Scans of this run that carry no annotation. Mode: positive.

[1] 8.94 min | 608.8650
150.131 [20]  158.965 [31]  200.954 [100]  226.957 [16]  241.982 [17]  268.939 [14]  329.254 [15]  340.139 [18]  362.932 [19]  607.289 [34]

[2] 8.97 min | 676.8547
200.952 [100]  265.979 [10]  268.942 [12]  281.720 [10]  336.929 [43]  381.290 [10]  404.910 [11]  446.922 [18]  514.889 [13]  538.349 [10]

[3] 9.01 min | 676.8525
200.955 [100]  201.073 [12]  226.961 [35]  258.131 [15]  310.935 [25]  336.920 [30]  381.299 [28]  395.127 [16]  566.880 [14]  654.873 [13]

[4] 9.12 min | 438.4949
186.220 [50]  214.251 [100]  223.093 [46]  242.288 [46]  243.287 [49]  270.290 [37]  301.061 [40]  305.150 [46]  313.125 [44]  319.272 [46]

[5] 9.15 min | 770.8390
226.951 [100]  228.958 [15]  294.937 [17]  296.867 [13]  362.929 [65]  404.906 [12]  430.913 [44]  431.916 [19]  438.519 [13]  481.073 [12]

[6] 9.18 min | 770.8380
207.031 [8]  226.952 [100]  227.953 [13]  360.311 [10]  362.929 [37]  430.915 [16]  432.923 [8]  433.279 [8]  437.178 [9]  500.132 [8]

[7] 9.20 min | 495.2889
158.965 [100]  226.952 [71]  229.072 [19]  261.109 [14]  274.910 [17]  288.920 [16]  310.920 [13]  315.075 [13]  351.134 [15]  361.325 [15]

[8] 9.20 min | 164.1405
71.092 [15]  120.082 [27]  130.059 [9]  134.096 [62]  135.105 [100]  136.103 [10]  147.096 [15]  148.107 [19]  149.121 [30]  164.140 [28]

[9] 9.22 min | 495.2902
48.953 [28]  90.978 [21]  158.963 [100]  172.102 [23]  174.954 [24]  184.897 [23]  226.951 [82]  230.938 [29]  253.113 [29]  279.194 [22]

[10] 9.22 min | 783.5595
226.960 [10]  281.183 [10]  378.915 [13]  393.199 [9]  393.298 [100]  393.346 [10]  394.304 [38]  413.268 [56]  414.269 [17]  415.280 [11]

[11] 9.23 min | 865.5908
200.952 [12]  226.955 [18]  393.297 [60]  394.297 [25]  404.923 [11]  421.922 [10]  495.299 [100]  496.300 [26]  497.310 [13]  615.948 [11]

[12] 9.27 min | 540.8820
67.062 [13]  129.991 [12]  158.962 [12]  200.951 [100]  226.958 [19]  310.934 [11]  471.236 [11]  497.276 [14]  537.604 [12]  538.621 [14]

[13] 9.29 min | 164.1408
119.076 [15]  120.083 [12]  131.076 [14]  134.099 [63]  135.105 [100]  136.109 [23]  146.096 [15]  147.094 [12]  149.121 [15]  150.122 [9]

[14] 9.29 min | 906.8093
135.002 [19]  226.952 [100]  293.175 [18]  362.921 [86]  430.917 [49]  498.904 [58]  566.894 [18]  598.835 [17]  634.875 [29]  770.973 [18]

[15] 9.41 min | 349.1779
129.991 [14]  235.123 [20]  243.125 [16]  245.158 [10]  266.131 [15]  322.133 [6]  332.132 [16]  349.181 [100]

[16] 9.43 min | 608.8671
129.991 [22]  200.953 [100]  201.952 [15]  226.948 [29]  265.955 [25]  267.977 [14]  297.273 [14]  336.916 [26]  354.261 [16]  378.914 [16]

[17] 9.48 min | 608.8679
200.951 [100]  201.957 [11]  216.917 [10]  221.153 [11]  226.947 [34]  265.965 [10]  269.211 [10]  336.925 [15]  371.159 [11]  572.346 [10]

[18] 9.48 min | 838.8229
226.952 [39]  294.937 [19]  362.926 [48]  363.932 [14]  430.912 [100]  482.351 [11]  498.898 [14]  566.887 [12]  608.878 [12]  702.870 [12]

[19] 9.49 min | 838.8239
226.949 [77]  294.933 [12]  362.928 [60]  362.984 [12]  422.911 [12]  428.932 [13]  430.910 [100]  432.921 [12]  498.897 [13]  566.882 [13]

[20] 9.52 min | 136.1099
94.064 [8]  103.054 [12]  104.048 [7]  106.066 [16]  119.074 [11]  120.080 [44]  121.089 [100]  132.083 [7]  134.102 [10]  136.113 [17]

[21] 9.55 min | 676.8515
200.951 [100]  226.955 [25]  250.170 [10]  265.964 [9]  268.943 [16]  285.248 [10]  294.937 [25]  336.925 [55]  404.917 [12]  521.861 [10]

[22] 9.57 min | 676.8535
135.000 [19]  158.965 [17]  193.076 [15]  200.952 [90]  226.949 [79]  261.111 [19]  299.063 [19]  336.923 [100]  376.358 [16]  404.911 [22]

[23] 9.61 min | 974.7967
158.964 [21]  226.954 [65]  362.919 [34]  364.001 [18]  430.916 [100]  498.898 [29]  566.894 [36]  634.880 [20]  702.864 [30]  770.847 [26]

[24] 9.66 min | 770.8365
158.964 [17]  226.952 [100]  294.941 [17]  362.928 [80]  365.885 [9]  425.143 [8]  430.858 [8]  430.915 [44]  433.962 [9]  496.830 [9]

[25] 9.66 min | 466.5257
90.974 [34]  129.988 [31]  158.967 [100]  159.967 [38]  160.970 [35]  186.917 [41]  200.967 [46]  226.952 [76]  242.294 [32]  329.218 [33]

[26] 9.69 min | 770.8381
158.963 [29]  226.951 [100]  294.941 [46]  304.166 [14]  362.929 [88]  413.265 [34]  430.911 [52]  433.930 [15]  498.898 [15]  702.873 [17]

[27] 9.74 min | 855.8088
226.952 [100]  362.922 [31]  378.923 [22]  379.918 [32]  430.910 [47]  446.896 [30]  447.899 [23]  472.897 [24]  514.885 [28]  650.870 [27]

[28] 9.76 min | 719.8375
200.956 [17]  226.949 [100]  309.981 [17]  310.928 [20]  336.922 [17]  362.922 [15]  378.910 [28]  381.320 [19]  430.923 [29]  446.898 [22]

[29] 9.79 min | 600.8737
90.977 [15]  158.965 [42]  200.953 [41]  226.949 [100]  242.930 [13]  243.942 [12]  294.939 [17]  336.925 [15]  362.928 [30]  397.143 [12]

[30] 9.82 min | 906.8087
226.951 [91]  294.945 [21]  362.927 [62]  363.926 [19]  430.916 [100]  498.901 [43]  499.906 [23]  499.946 [17]  566.893 [42]  634.898 [31]

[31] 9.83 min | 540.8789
107.968 [11]  129.985 [9]  158.966 [41]  173.012 [9]  200.954 [100]  226.956 [36]  227.951 [12]  243.949 [9]  270.966 [11]  310.925 [12]

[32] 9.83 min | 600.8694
158.964 [46]  159.961 [12]  226.952 [100]  228.965 [14]  345.232 [12]  362.915 [22]  388.836 [13]  409.777 [13]  498.912 [14]  598.895 [11]

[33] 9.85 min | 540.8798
129.989 [14]  133.982 [14]  158.965 [23]  170.020 [12]  174.957 [23]  200.954 [100]  202.958 [12]  219.137 [12]  226.953 [20]  246.904 [13]

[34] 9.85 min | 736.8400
226.952 [100]  227.951 [17]  243.944 [17]  264.932 [16]  362.928 [33]  394.301 [16]  430.921 [71]  466.543 [22]  498.908 [34]  566.884 [23]

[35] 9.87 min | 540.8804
129.989 [10]  158.967 [16]  159.971 [10]  184.883 [10]  200.953 [100]  226.949 [14]  242.942 [11]  336.949 [11]  403.342 [11]  479.328 [11]

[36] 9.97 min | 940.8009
158.960 [29]  200.951 [33]  226.952 [100]  430.907 [34]  605.898 [21]  610.920 [24]  673.853 [19]  702.891 [22]  740.315 [26]  770.853 [27]

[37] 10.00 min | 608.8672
158.961 [25]  200.954 [88]  226.953 [46]  336.930 [100]  337.122 [16]  338.921 [14]  404.921 [23]  405.911 [20]  430.905 [17]  469.932 [17]

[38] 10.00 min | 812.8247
158.967 [32]  226.955 [43]  231.071 [21]  327.159 [22]  362.932 [36]  363.938 [19]  430.923 [35]  473.906 [28]  540.891 [43]  608.881 [100]

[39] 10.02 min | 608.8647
200.955 [65]  226.953 [24]  243.942 [10]  265.962 [19]  336.926 [100]  337.926 [13]  362.928 [15]  404.908 [18]  430.921 [14]  515.869 [10]

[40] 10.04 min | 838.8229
226.953 [100]  228.955 [10]  294.939 [9]  362.923 [69]  363.928 [11]  430.913 [99]  498.901 [14]  566.878 [15]  634.890 [11]  637.935 [10]

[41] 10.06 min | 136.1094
91.057 [17]  93.068 [8]  106.063 [49]  118.065 [16]  120.080 [62]  121.087 [100]  122.090 [25]  132.076 [11]  134.095 [26]  136.112 [34]

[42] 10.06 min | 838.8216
226.950 [57]  294.937 [34]  362.923 [62]  364.930 [10]  430.913 [100]  431.915 [13]  432.915 [12]  498.895 [24]  566.888 [15]  634.879 [12]

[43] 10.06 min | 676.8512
158.963 [21]  200.951 [44]  226.947 [100]  265.959 [29]  336.928 [38]  401.932 [34]  404.912 [76]  472.893 [47]  515.895 [18]  673.346 [17]

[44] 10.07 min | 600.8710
117.096 [16]  158.963 [28]  200.950 [16]  226.950 [100]  294.940 [30]  326.896 [16]  362.928 [20]  383.926 [15]  430.915 [30]  559.543 [15]

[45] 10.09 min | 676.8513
158.962 [18]  200.951 [100]  226.950 [36]  265.958 [27]  266.744 [15]  270.979 [29]  336.925 [80]  339.738 [13]  362.922 [13]  404.913 [20]

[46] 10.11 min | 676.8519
158.961 [23]  200.949 [30]  226.951 [53]  265.962 [36]  336.926 [100]  341.166 [17]  362.928 [21]  404.911 [60]  430.908 [18]  472.905 [39]

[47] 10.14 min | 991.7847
226.949 [100]  362.919 [33]  430.915 [29]  446.890 [26]  447.906 [33]  514.877 [26]  566.886 [21]  583.878 [38]  634.885 [21]  720.841 [21]

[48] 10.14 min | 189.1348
94.065 [21]  134.095 [100]  135.096 [31]  149.117 [36]  150.122 [12]  158.097 [19]  174.119 [17]  175.089 [14]  187.132 [19]  189.135 [18]

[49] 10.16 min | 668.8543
200.956 [23]  226.953 [100]  294.945 [31]  311.958 [18]  362.930 [41]  430.918 [34]  464.879 [17]  498.901 [18]  566.886 [24]  634.881 [15]

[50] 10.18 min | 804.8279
158.964 [19]  200.956 [17]  226.954 [100]  305.105 [27]  362.935 [24]  430.922 [22]  498.917 [47]  530.858 [23]  598.868 [18]  802.558 [17]

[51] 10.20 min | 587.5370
149.101 [59]  158.966 [76]  200.955 [78]  226.954 [91]  227.958 [100]  247.924 [62]  265.969 [74]  289.906 [51]  321.131 [56]  543.497 [64]

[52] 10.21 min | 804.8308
158.968 [26]  226.953 [100]  227.958 [19]  362.933 [45]  381.235 [15]  430.913 [43]  500.887 [16]  521.013 [15]  530.862 [14]  633.849 [14]

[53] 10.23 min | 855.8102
226.953 [100]  294.942 [16]  336.919 [15]  378.921 [19]  380.913 [17]  404.917 [22]  430.912 [30]  447.916 [28]  540.883 [15]  583.881 [22]

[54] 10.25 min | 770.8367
158.961 [22]  226.950 [88]  362.923 [73]  430.915 [100]  432.918 [17]  498.898 [83]  499.902 [19]  566.886 [39]  634.876 [26]  702.862 [26]

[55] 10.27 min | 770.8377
158.972 [22]  226.962 [100]  228.965 [6]  294.955 [28]  336.941 [9]  362.942 [53]  363.951 [6]  430.937 [60]  498.934 [6]  566.930 [6]

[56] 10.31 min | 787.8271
158.991 [32]  226.986 [100]  242.968 [29]  243.971 [25]  311.978 [30]  336.969 [28]  430.988 [22]  447.977 [40]  469.384 [17]  498.978 [19]

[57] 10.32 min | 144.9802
87.913 [10]  103.966 [100]  105.960 [31]  121.979 [48]  122.986 [14]  131.072 [12]  131.976 [59]  132.081 [11]  132.976 [12]  133.974 [38]

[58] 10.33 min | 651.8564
158.980 [41]  200.976 [17]  226.976 [100]  242.957 [23]  243.969 [34]  277.211 [18]  310.967 [21]  336.956 [17]  362.960 [20]  619.468 [22]

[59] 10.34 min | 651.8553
158.964 [34]  200.997 [17]  226.951 [100]  228.951 [14]  239.080 [14]  243.941 [53]  265.964 [14]  362.927 [19]  404.906 [22]  430.996 [14]

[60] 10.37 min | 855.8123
226.951 [100]  242.932 [26]  243.943 [28]  362.924 [61]  378.909 [22]  396.467 [21]  430.906 [27]  498.910 [28]  515.895 [27]  566.885 [20]

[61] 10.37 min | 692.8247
158.963 [21]  200.950 [24]  226.949 [100]  294.935 [23]  362.924 [20]  378.897 [19]  401.942 [30]  404.919 [28]  430.916 [23]  502.863 [21]

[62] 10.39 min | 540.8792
158.963 [20]  173.128 [9]  197.974 [13]  200.952 [100]  203.101 [8]  226.952 [16]  265.125 [8]  268.966 [8]  336.934 [9]  538.613 [14]

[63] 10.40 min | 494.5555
158.965 [14]  196.912 [8]  226.952 [17]  253.133 [7]  357.145 [13]  381.288 [7]  427.334 [8]  491.366 [8]  492.508 [8]  494.561 [100]

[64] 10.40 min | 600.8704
158.965 [24]  200.955 [16]  226.949 [100]  294.942 [16]  362.924 [29]  394.881 [12]  430.915 [31]  430.982 [12]  498.897 [16]  569.350 [11]

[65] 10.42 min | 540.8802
129.988 [22]  132.990 [16]  158.964 [40]  200.953 [100]  226.952 [38]  253.050 [12]  256.267 [12]  265.963 [21]  281.938 [12]  538.428 [13]

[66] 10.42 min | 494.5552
137.061 [53]  151.135 [34]  158.964 [100]  222.984 [34]  226.955 [55]  242.279 [53]  255.112 [40]  289.910 [36]  408.777 [54]  492.549 [33]

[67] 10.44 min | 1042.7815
226.952 [100]  362.926 [29]  430.918 [56]  498.902 [20]  525.319 [18]  566.891 [65]  567.911 [18]  634.879 [34]  702.859 [40]  838.842 [26]

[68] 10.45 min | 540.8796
132.960 [16]  132.990 [17]  158.965 [36]  197.977 [16]  200.954 [100]  226.953 [41]  242.853 [15]  277.185 [18]  398.862 [16]  399.109 [18]

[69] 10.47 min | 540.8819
129.989 [12]  130.994 [8]  135.002 [7]  158.960 [12]  200.952 [100]  226.950 [21]  239.958 [9]  242.944 [7]  317.216 [8]  471.232 [7]

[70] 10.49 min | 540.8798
129.987 [15]  135.006 [11]  158.963 [17]  174.956 [13]  200.953 [100]  226.950 [23]  270.977 [14]  289.157 [11]  336.920 [12]  339.148 [22]

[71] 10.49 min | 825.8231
158.963 [31]  226.951 [100]  265.959 [18]  267.962 [20]  294.935 [18]  362.926 [41]  371.078 [18]  498.912 [43]  557.846 [20]  566.885 [18]

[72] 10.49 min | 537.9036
158.970 [19]  197.976 [33]  200.092 [13]  200.953 [100]  265.963 [29]  320.863 [14]  324.836 [14]  333.164 [14]  365.224 [13]  473.316 [14]

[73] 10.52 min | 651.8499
158.959 [33]  174.937 [32]  226.953 [100]  227.961 [22]  242.923 [27]  243.945 [26]  269.116 [20]  336.935 [33]  379.909 [21]  649.401 [20]

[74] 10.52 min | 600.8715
117.090 [16]  158.963 [31]  226.951 [74]  326.897 [17]  362.925 [100]  363.928 [23]  430.919 [27]  431.912 [21]  498.905 [28]  566.877 [19]

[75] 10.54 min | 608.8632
158.963 [32]  200.952 [86]  226.951 [49]  270.979 [21]  336.926 [100]  383.920 [19]  404.917 [37]  430.909 [29]  432.919 [31]  579.870 [21]

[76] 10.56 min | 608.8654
129.987 [17]  158.961 [24]  200.953 [100]  226.955 [36]  265.960 [29]  268.958 [22]  336.927 [93]  337.934 [22]  404.916 [39]  472.898 [38]

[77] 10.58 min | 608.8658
185.127 [23]  200.951 [50]  226.950 [71]  265.963 [23]  266.960 [22]  336.926 [100]  404.917 [33]  404.965 [26]  430.908 [24]  447.896 [24]

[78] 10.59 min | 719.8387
107.967 [19]  226.951 [100]  242.928 [25]  243.941 [39]  310.932 [32]  362.928 [26]  367.331 [20]  378.888 [28]  401.895 [18]  430.908 [25]

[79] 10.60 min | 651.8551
158.963 [12]  226.951 [100]  242.923 [12]  243.945 [22]  248.125 [12]  265.962 [12]  336.935 [19]  361.060 [13]  396.888 [12]  430.900 [12]

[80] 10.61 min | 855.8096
158.963 [28]  226.950 [100]  243.942 [34]  362.922 [35]  379.913 [37]  430.917 [24]  447.899 [30]  472.926 [18]  515.875 [25]  583.895 [23]

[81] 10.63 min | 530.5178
106.953 [19]  119.999 [19]  140.142 [19]  158.962 [42]  177.088 [17]  226.950 [100]  265.966 [17]  342.267 [20]  348.991 [16]  393.223 [20]

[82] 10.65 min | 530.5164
120.991 [16]  122.923 [15]  158.963 [43]  200.956 [26]  226.954 [100]  227.967 [17]  241.043 [18]  243.946 [17]  263.128 [17]  313.792 [20]

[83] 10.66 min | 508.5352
110.096 [68]  158.961 [86]  226.951 [87]  257.266 [68]  284.296 [65]  298.909 [62]  341.213 [69]  371.164 [100]  422.181 [65]  506.367 [68]

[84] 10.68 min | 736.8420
158.961 [55]  226.950 [100]  362.928 [46]  363.934 [18]  365.154 [17]  430.917 [55]  465.883 [18]  498.899 [31]  634.871 [23]  702.865 [21]

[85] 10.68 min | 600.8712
158.966 [32]  182.126 [11]  226.952 [100]  265.964 [12]  362.924 [39]  396.906 [9]  430.917 [24]  498.900 [15]  530.518 [20]  566.889 [17]

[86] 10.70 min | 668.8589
90.978 [8]  158.963 [18]  190.138 [8]  226.950 [100]  336.922 [9]  362.926 [13]  430.914 [38]  431.919 [9]  498.895 [13]  566.890 [15]

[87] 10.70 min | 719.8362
136.007 [18]  158.964 [24]  200.949 [20]  226.951 [100]  242.929 [56]  243.946 [23]  294.951 [19]  362.927 [45]  378.897 [28]  538.879 [19]

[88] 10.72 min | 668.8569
158.964 [32]  226.952 [100]  294.943 [25]  295.934 [14]  362.930 [34]  430.914 [33]  431.016 [15]  498.900 [15]  566.878 [19]  592.848 [13]

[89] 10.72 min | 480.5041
120.983 [71]  158.960 [66]  218.927 [74]  254.281 [100]  256.259 [90]  258.271 [63]  259.296 [59]  270.310 [60]  395.181 [76]  464.524 [72]

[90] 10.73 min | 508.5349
158.965 [8]  175.958 [6]  211.095 [6]  226.946 [14]  256.266 [9]  338.364 [8]  447.231 [6]  461.339 [8]  487.326 [9]  508.540 [100]

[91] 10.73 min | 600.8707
158.963 [77]  200.947 [13]  226.951 [100]  242.936 [14]  362.926 [41]  430.912 [82]  498.894 [14]  499.906 [17]  566.892 [15]  598.419 [14]

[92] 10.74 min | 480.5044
158.961 [60]  163.978 [46]  214.253 [39]  240.270 [40]  256.267 [98]  258.285 [100]  280.086 [43]  297.107 [42]  350.968 [75]  464.524 [57]

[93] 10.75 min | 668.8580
158.991 [13]  226.954 [100]  294.935 [11]  360.309 [12]  362.928 [52]  430.922 [28]  431.920 [13]  498.897 [18]  566.883 [22]  634.881 [25]

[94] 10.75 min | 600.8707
122.094 [19]  158.962 [33]  200.952 [31]  226.952 [100]  294.939 [16]  362.930 [44]  397.226 [16]  430.912 [22]  566.895 [16]  599.336 [18]

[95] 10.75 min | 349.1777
107.970 [73]  172.008 [100]  206.020 [74]  206.154 [85]  208.225 [86]  291.158 [79]  347.167 [24]  347.234 [77]

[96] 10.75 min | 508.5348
90.980 [62]  161.025 [63]  226.951 [100]  239.965 [64]  256.262 [64]  294.953 [67]  312.193 [67]  312.316 [63]  506.337 [94]  506.554 [70]

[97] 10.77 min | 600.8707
158.982 [22]  226.977 [100]  294.971 [22]  326.920 [14]  336.968 [19]  362.968 [32]  430.959 [25]  431.961 [16]  566.956 [34]  597.965 [13]

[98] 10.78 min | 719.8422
226.976 [100]  242.953 [24]  243.968 [32]  265.992 [34]  362.966 [24]  379.957 [22]  430.955 [22]  447.950 [19]  469.989 [20]  556.941 [21]

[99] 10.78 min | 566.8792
158.990 [39]  160.990 [2]  194.117 [3]  226.989 [100]  227.992 [11]  228.995 [5]  253.189 [2]  294.987 [6]  362.979 [3]  526.522 [3]

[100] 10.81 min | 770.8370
158.973 [17]  226.965 [100]  227.964 [12]  228.972 [6]  294.956 [15]  362.945 [71]  363.950 [6]  430.940 [57]  498.937 [9]  566.924 [8]

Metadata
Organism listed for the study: Scleractinia
Instrument: maXis
Preparation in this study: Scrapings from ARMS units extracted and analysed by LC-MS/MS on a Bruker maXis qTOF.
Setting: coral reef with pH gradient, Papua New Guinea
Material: ARMS unit scrapings
Method: maXis qTOF LC-MS
Title: Papua New Guinea pH gradient ARMS
Repository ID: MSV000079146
